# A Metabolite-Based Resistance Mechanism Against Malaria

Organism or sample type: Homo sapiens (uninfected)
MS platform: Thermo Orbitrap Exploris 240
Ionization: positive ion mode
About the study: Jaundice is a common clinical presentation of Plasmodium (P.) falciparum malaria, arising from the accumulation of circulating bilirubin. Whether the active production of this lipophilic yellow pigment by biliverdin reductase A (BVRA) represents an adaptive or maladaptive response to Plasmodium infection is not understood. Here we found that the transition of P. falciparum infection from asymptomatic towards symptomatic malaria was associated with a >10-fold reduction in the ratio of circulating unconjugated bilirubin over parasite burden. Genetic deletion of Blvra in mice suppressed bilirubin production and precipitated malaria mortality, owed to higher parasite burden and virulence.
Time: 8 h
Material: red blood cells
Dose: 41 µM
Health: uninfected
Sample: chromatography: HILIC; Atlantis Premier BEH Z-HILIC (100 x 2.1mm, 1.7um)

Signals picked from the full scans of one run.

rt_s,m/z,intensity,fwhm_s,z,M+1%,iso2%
922,846.163,1.0e5,6,-,-,-
923,798.367,4.6e5,7,-,-,-
923,758.550,2.7e5,7,-,-,-
923,721.049,2.1e5,13,-,-,-
923,843.111,1.9e5,4,-,-,-
923,887.526,1.6e5,24,-,-,-
923,805.635,1.6e5,20,-,-,-
923,892.351,1.5e5,17,-,-,-
923,805.423,1.4e5,7,-,-,-
923,798.789,1.4e5,9,-,-,-
923,757.950,1.2e5,7,-,-,-
923,754.398,1.0e5,6,-,-,-
923,88.585,7.7e4,12,-,-,-
924,756.500,1.9e5,40,-,-,-
924,839.163,1.7e5,6,-,-,-
924,894.585,1.3e5,6,-,-,-
924,888.938,1.1e5,16,-,-,-
924,837.662,8.7e4,9,-,-,-
925,844.054,2.0e5,41,-,-,-
925,723.144,1.6e5,6,-,-,-
925,795.314,1.2e5,9,-,-,-
925,755.049,9.3e4,9,-,-,-
925,144.956,9.1e4,29,-,-,-
926,887.290,2.4e5,17,-,-,-
926,755.150,2.0e5,9,-,-,-
926,839.832,1.7e5,7,-,-,-
926,850.053,1.3e5,8,-,-,-
926,850.774,1.1e5,6,-,-,-
927,890.114,1.8e5,13,-,-,-
927,796.580,1.5e5,6,-,-,-
927,800.523,1.1e5,6,-,-,-
928,723.192,2.6e5,6,-,-,-
928,844.941,2.1e5,17,-,-,-
928,793.892,2.0e5,8,-,-,-
928,758.601,1.7e5,9,-,-,-
928,896.818,1.6e5,7,-,-,-
928,836.941,1.1e5,8,-,-,-
929,843.218,2.3e5,23,-,-,-
929,795.472,2.2e5,9,-,-,-
929,798.737,2.1e5,7,-,-,-
929,888.409,2.0e5,5,-,-,-
929,757.850,1.8e5,6,-,-,-
929,721.478,1.8e5,22,-,-,-
929,838.609,1.8e5,5,2,147,-
929,843.165,1.7e5,29,-,-,-
929,889.175,1.4e5,20,-,-,-
929,793.209,1.4e5,6,-,-,-
929,845.774,1.1e5,11,-,-,-
930,802.366,3.2e5,8,-,-,-
930,799.786,3.0e5,17,-,-,-
930,888.350,2.7e5,4,-,-,-
930,794.999,2.5e5,8,-,-,-
930,800.313,2.5e5,16,-,-,-
930,796.684,2.2e5,15,-,-,-
930,839.386,2.2e5,23,2,96,-
930,839.664,2.0e5,31,-,-,-
930,858.281,1.9e5,5,-,-,-
930,850.558,1.9e5,19,-,-,-
930,839.276,1.9e5,14,-,-,-
930,888.881,1.4e5,12,-,-,-
930,688.456,1.3e5,5,-,-,-
931,796.263,5.8e5,6,-,-,-
931,893.469,2.6e5,11,-,-,-
931,794.947,2.3e5,11,1,61,-
931,759.703,2.2e5,8,-,-,-
931,758.500,1.9e5,16,-,-,-
931,845.438,1.7e5,6,-,-,-
931,836.773,1.5e5,8,3,117,-
931,837.885,1.5e5,6,-,-,-
931,857.768,1.4e5,14,-,-,-
931,844.884,1.4e5,6,-,-,-
931,839.174,1.1e5,7,-,-,-
932,842.111,4.5e5,6,-,-,-
932,896.701,2.5e5,31,-,-,-
932,795.051,1.8e5,13,-,-,-
932,895.348,1.7e5,16,-,-,-
932,887.822,1.5e5,28,-,-,-
932,882.467,1.4e5,7,-,-,-
932,758.649,2.6e5,5,2,68,-
932,802.101,2.4e5,7,-,-,-
932,800.260,1.9e5,19,-,-,-
932,885.853,1.8e5,10,-,-,-
932,795.524,1.7e5,22,-,-,-
932,800.366,1.4e5,14,-,-,-
932,847.052,1.3e5,6,-,-,-
932,88.585,8.3e4,9,-,-,-
933,850.280,3.7e5,12,-,-,-
933,799.944,2.8e5,8,-,-,-
933,758.301,2.0e5,8,-,-,-
933,756.550,1.6e5,16,-,-,-
933,794.207,1.3e5,9,-,-,-
933,836.830,8.8e4,7,-,-,-
934,894.054,3.2e5,10,-,-,-
934,896.583,2.9e5,27,-,-,-
934,896.642,2.0e5,25,-,-,-
934,887.466,2.0e5,14,-,-,-
934,886.998,2.0e5,7,-,-,-
934,840.054,1.8e5,10,-,-,-
934,802.472,1.8e5,28,-,-,-
934,813.162,1.4e5,9,-,-,-
934,794.418,1.3e5,13,-,-,-
935,798.999,3.4e5,15,-,-,-
935,838.052,3.0e5,17,-,-,-
935,894.466,2.2e5,17,-,-,-
935,794.472,2.1e5,29,-,-,-
935,800.417,2.1e5,9,-,-,-
935,893.760,1.7e5,19,-,-,-
935,795.103,1.4e5,5,-,-,-
935,723.574,1.0e5,9,-,-,-
936,885.687,3.2e5,3,-,-,-
936,840.887,3.0e5,10,-,-,-
936,837.051,1.5e5,13,-,-,-
936,886.230,1.4e5,8,-,-,-
936,128.070,1.0e5,352,-,-,-
937,837.996,3.9e5,11,-,-,-
937,890.236,2.1e5,8,-,-,-
937,802.153,2.0e5,13,-,-,-
937,813.268,1.5e5,4,-,-,-
937,794.368,1.4e5,8,-,-,-
937,795.894,1.3e5,9,-,-,-
937,805.418,1.3e5,4,-,-,-
938,794.631,3.3e5,6,-,-,-
938,892.703,3.3e5,7,-,-,-
938,882.687,2.1e5,12,-,-,-
938,886.348,1.3e5,8,-,-,-
938,848.328,1.3e5,10,-,-,-
938,887.704,1.3e5,7,-,-,-
938,803.257,1.2e5,7,-,-,-
938,890.294,1.1e5,6,-,-,-
939,185.983,4.1e5,118,-,-,-
939,888.232,3.5e5,6,-,-,-
939,843.274,2.6e5,15,-,-,-
939,796.580,2.6e5,13,-,-,-
939,805.635,2.4e5,14,-,-,-
939,846.663,2.2e5,34,-,-,-
939,847.107,2.0e5,12,-,-,-
939,844.939,1.6e5,7,-,-,-
939,800.474,1.5e5,10,-,-,-
939,836.608,1.4e5,8,-,-,-
940,794.154,3.3e5,5,-,-,-
940,298.187,3.3e5,8,-,-,-
940,839.332,2.7e5,20,-,-,-
940,798.631,2.4e5,20,-,-,-
940,846.718,2.4e5,7,-,-,-
940,892.586,2.4e5,9,-,-,-
940,793.367,1.8e5,31,-,-,-
940,892.410,1.8e5,43,-,-,-
940,300.201,1.0e5,5,-,-,-
941,894.231,2.9e5,20,-,-,-
941,723.240,2.8e5,5,-,-,-
941,805.740,2.1e5,17,-,-,-
941,793.260,1.7e5,9,-,-,-
941,793.840,1.5e5,11,-,-,-
942,795.579,3.2e5,8,-,-,-
942,892.526,2.4e5,7,-,-,-
942,848.053,2.0e5,6,-,-,-
942,845.939,2.0e5,10,-,-,-
942,755.150,1.9e5,6,-,-,-
942,795.472,1.7e5,7,-,-,-
942,802.575,1.3e5,6,-,-,-
942,896.996,1.3e5,11,-,-,-
943,802.314,3.0e5,19,-,-,-
943,723.383,2.7e5,16,-,-,-
943,758.101,2.0e5,7,2,92,-
943,887.172,1.8e5,12,-,-,-
943,889.704,4.9e5,20,-,-,-
943,843.331,4.6e5,10,-,-,-
943,858.447,2.9e5,7,-,-,-
943,800.207,2.7e5,29,-,-,-
943,758.550,2.0e5,17,-,-,-
943,837.220,1.7e5,5,-,-,-
943,760.298,1.3e5,12,-,-,-
944,759.552,5.3e5,16,-,-,-
944,885.797,3.5e5,15,-,-,-
944,840.164,3.3e5,16,-,-,-
944,844.052,2.9e5,7,-,-,-
944,800.154,2.9e5,8,-,-,-
944,721.096,2.7e5,19,-,-,-
944,892.352,2.2e5,18,-,-,-
945,846.830,3.5e5,15,-,-,-
945,798.474,3.3e5,15,-,-,-
945,721.525,3.2e5,36,-,-,-
945,844.775,2.6e5,14,-,-,-
945,798.841,2.5e5,11,-,-,-
945,837.330,2.5e5,18,2,94,-
945,759.701,2.4e5,10,-,-,-
945,844.887,1.7e5,6,-,-,-
945,849.218,1.7e5,21,-,-,-
945,896.347,1.4e5,5,-,-,-
946,757.701,3.3e5,40,-,-,-
946,800.103,2.8e5,14,-,-,-
946,858.282,2.2e5,11,-,-,-
946,795.525,1.7e5,5,-,-,-
946,885.351,1.7e5,11,-,-,-
947,756.400,4.3e5,15,-,-,-
947,779.335,3.6e5,16,-,-,-
947,889.115,3.2e5,29,-,-,-
947,892.295,3.2e5,5,-,-,-
947,885.742,3.1e5,26,-,-,-
947,842.999,2.9e5,20,-,-,-
947,893.586,2.6e5,39,-,-,-
947,756.350,2.3e5,13,-,-,-
947,98.968,2.2e5,45,-,-,-
947,797.684,2.2e5,21,-,-,-
948,841.999,5.8e5,11,2,97,-
948,844.552,4.4e5,11,-,-,-
948,228.195,4.0e5,184,-,-,-
948,857.267,4.0e5,6,2,63,-
948,794.893,3.9e5,13,-,-,-
948,896.644,3.9e5,3,-,-,-
948,793.894,3.6e5,22,-,-,-
948,891.469,3.1e5,22,1,58,-
948,503.318,3.0e5,6,-,-,-
948,795.210,2.7e5,9,-,-,-
948,838.497,2.5e5,16,-,-,-
948,882.521,2.3e5,22,-,-,-
948,894.527,2.2e5,9,-,-,-
948,836.220,2.1e5,6,-,-,-
948,888.822,1.9e5,16,-,-,-
949,796.262,5.8e5,7,-,-,-
949,841.833,5.2e5,14,3,85,-
949,893.994,4.9e5,10,-,-,-
949,892.176,4.7e5,7,-,-,-
949,850.448,4.7e5,8,-,-,-
949,796.474,4.5e5,11,-,-,-
949,887.406,4.2e5,7,-,-,-
949,779.791,3.9e5,7,-,-,-
949,779.700,3.9e5,33,-,-,-
949,838.442,3.8e5,9,-,-,-
949,850.503,3.8e5,11,-,-,-
949,839.052,3.8e5,13,2,105,-
949,757.751,3.6e5,11,-,-,-
949,779.517,3.6e5,29,-,-,-
949,805.582,2.9e5,36,-,-,-
949,839.388,2.8e5,21,3,162,-
949,666.069,2.7e5,13,-,-,-
949,838.610,2.6e5,20,-,-,-
949,858.336,2.5e5,7,-,-,-
949,839.278,2.4e5,11,-,-,-
949,857.167,2.4e5,11,2,139,-
949,894.348,2.1e5,28,-,-,-
949,93.464,2.1e5,78,-,-,-
949,889.410,1.9e5,8,-,-,-
949,895.819,1.5e5,8,-,-,-
950,890.057,5.5e5,8,-,-,-
950,759.602,5.4e5,16,-,-,-
950,891.705,5.3e5,8,-,-,-
950,889.940,5.3e5,12,-,-,-
950,889.763,5.2e5,27,-,-,-
950,794.841,5.2e5,14,-,-,-
950,887.997,4.9e5,8,1,45,105
950,885.687,4.7e5,12,-,-,-
950,893.470,4.6e5,19,-,-,-
950,723.287,4.2e5,16,-,-,-
950,888.115,4.1e5,12,-,-,-
950,837.163,4.0e5,18,-,-,-
950,887.231,4.0e5,18,-,-,-
950,896.525,4.0e5,7,-,-,-
950,891.527,3.7e5,22,-,-,-
950,93.482,3.6e5,68,-,-,-
950,839.221,3.6e5,27,3,114,-
950,93.470,3.4e5,58,-,-,-
950,800.314,3.4e5,6,-,-,-
950,799.736,3.3e5,9,-,-,-
950,93.476,3.3e5,76,-,-,-
950,307.083,3.3e5,7,-,-,-
950,840.831,3.2e5,11,-,-,-
950,93.494,3.0e5,55,-,-,-
950,801.470,2.9e5,14,-,-,-
950,795.419,2.6e5,18,-,-,-
950,887.879,2.5e5,9,-,-,-
950,170.117,2.3e5,116,-,-,-
950,888.763,2.2e5,13,-,-,-
950,98.961,2.2e5,16,-,-,-
950,651.115,2.2e5,9,-,-,-
950,88.556,2.1e5,68,-,-,-
950,848.936,2.0e5,9,-,-,-
950,98.981,2.0e5,18,-,-,-
950,98.988,1.9e5,11,-,-,-
950,68.241,1.8e5,6,-,-,-
950,93.457,1.7e5,39,-,-,-
950,98.955,1.6e5,9,-,-,-
950,894.706,1.6e5,9,-,-,-
950,670.076,1.4e5,7,-,-,-
950,669.079,1.2e5,8,-,-,-
951,796.421,5.1e5,20,-,-,-
951,885.577,5.1e5,7,-,-,-
951,721.144,4.7e5,13,-,-,-
951,896.467,4.6e5,13,-,-,-
951,796.105,4.4e5,20,-,-,-
951,757.651,4.4e5,11,-,-,-
951,797.737,3.4e5,26,-,-,-
951,93.488,3.0e5,66,-,-,-
951,836.332,3.0e5,8,-,-,-
951,756.548,2.8e5,9,-,-,-
951,800.261,2.8e5,16,-,-,-
951,886.527,2.7e5,12,-,-,-
951,890.175,1.5e5,24,-,-,-
952,838.942,5.5e5,10,-,-,-
952,838.775,5.2e5,6,-,-,-
952,889.644,5.1e5,29,-,-,-
952,837.886,4.3e5,5,-,-,-
952,888.881,4.2e5,17,-,-,-
952,892.235,4.1e5,5,-,-,-
952,838.109,3.7e5,24,-,-,-
952,887.350,3.7e5,15,1,86,-
952,887.938,3.5e5,7,-,-,-
952,755.148,3.3e5,13,-,-,-
952,805.793,3.3e5,10,-,-,-
952,893.646,3.1e5,29,-,-,-
952,839.832,3.1e5,7,-,-,-
952,794.261,2.6e5,15,-,-,-
952,837.442,2.4e5,35,-,-,-
952,795.683,2.2e5,9,-,-,-
952,813.162,2.0e5,26,-,-,-
952,188.128,1.9e5,114,-,-,-
952,887.175,1.8e5,12,-,-,-
953,757.000,5.5e5,6,-,-,-
953,340.080,4.6e5,10,-,-,-
953,794.103,3.9e5,23,-,-,-
953,885.409,3.9e5,11,-,-,-
953,794.209,3.7e5,15,-,-,-
953,797.789,3.1e5,11,-,-,-
953,796.684,3.1e5,11,-,-,-
953,887.525,3.1e5,24,-,-,-
953,882.465,2.8e5,17,-,-,-
953,891.412,2.7e5,28,-,-,-
953,793.733,2.6e5,7,-,-,-
953,98.974,2.1e5,21,-,-,-
953,795.893,2.0e5,25,-,-,-
953,93.501,1.8e5,73,-,-,-
953,844.996,1.8e5,11,-,-,-
954,798.209,5.3e5,13,-,-,-
954,779.609,4.6e5,14,-,-,-
954,799.686,4.4e5,14,-,-,-
954,888.056,3.9e5,13,-,-,-
954,805.688,3.7e5,8,-,-,-
954,896.760,3.5e5,25,-,-,-
954,896.584,3.2e5,18,-,-,-
954,755.199,3.1e5,11,-,-,-
954,802.207,2.4e5,17,-,-,-
954,794.472,2.1e5,14,-,-,-
954,760.399,1.7e5,13,-,-,-
954,802.101,1.7e5,13,-,-,-
954,802.577,1.7e5,12,-,-,-
955,799.633,5.3e5,13,-,-,-
955,857.568,4.1e5,63,-,-,-
955,842.888,3.8e5,7,-,-,-
955,850.110,3.0e5,10,-,-,-
955,759.751,2.8e5,10,-,-,-
955,795.999,2.7e5,35,-,-,-
955,887.703,2.7e5,6,1,62,-
955,756.950,2.5e5,7,-,-,-
955,896.346,2.5e5,12,-,-,-
955,802.261,2.1e5,12,-,-,-
955,882.575,2.0e5,12,-,-,-
955,889.233,1.7e5,8,-,-,-
955,836.275,1.2e5,6,-,-,-
955,838.275,5.5e5,6,-,-,-
955,838.997,5.0e5,9,-,-,-
955,796.051,4.6e5,28,-,-,-
955,894.171,4.1e5,20,-,-,-
955,794.947,4.1e5,14,-,-,-
955,844.218,3.8e5,38,-,-,-
955,846.718,3.8e5,19,-,-,-
955,794.735,3.3e5,17,-,-,-
955,858.225,2.6e5,24,-,-,-
955,882.407,1.9e5,18,-,-,-
955,846.440,1.8e5,6,-,-,-
956,800.049,4.0e5,9,-,-,-
956,839.610,3.4e5,20,-,-,-
956,892.938,3.4e5,14,-,-,-
956,896.408,2.9e5,10,-,-,-
956,846.608,2.8e5,25,-,-,-
956,888.468,2.6e5,28,-,-,-
956,896.289,2.5e5,7,-,-,-
956,758.649,2.3e5,10,-,-,-
956,846.996,2.2e5,11,-,-,-
956,837.497,2.2e5,13,-,-,-
956,795.316,2.1e5,7,-,-,-
956,795.525,2.1e5,13,-,-,-
956,837.053,2.0e5,8,-,-,-
957,843.944,5.6e5,12,-,-,-
957,894.112,4.1e5,41,-,-,-
957,857.168,3.1e5,44,-,-,-
957,805.529,2.5e5,22,-,-,-
957,888.524,2.0e5,12,-,-,-
958,798.945,3.1e5,8,-,-,-
958,858.337,2.8e5,7,-,-,-
958,802.155,2.6e5,13,-,-,-
958,886.349,2.3e5,9,-,-,-
958,858.447,2.2e5,8,-,-,-
958,845.662,2.1e5,8,-,-,-
958,892.703,1.9e5,12,-,-,-
958,759.798,1.8e5,10,-,-,-
958,721.573,1.7e5,6,-,-,-
958,857.067,1.7e5,6,-,-,-
958,88.585,1.4e5,15,-,-,-
958,813.372,1.2e5,7,-,-,-
959,796.315,5.4e5,19,-,-,-
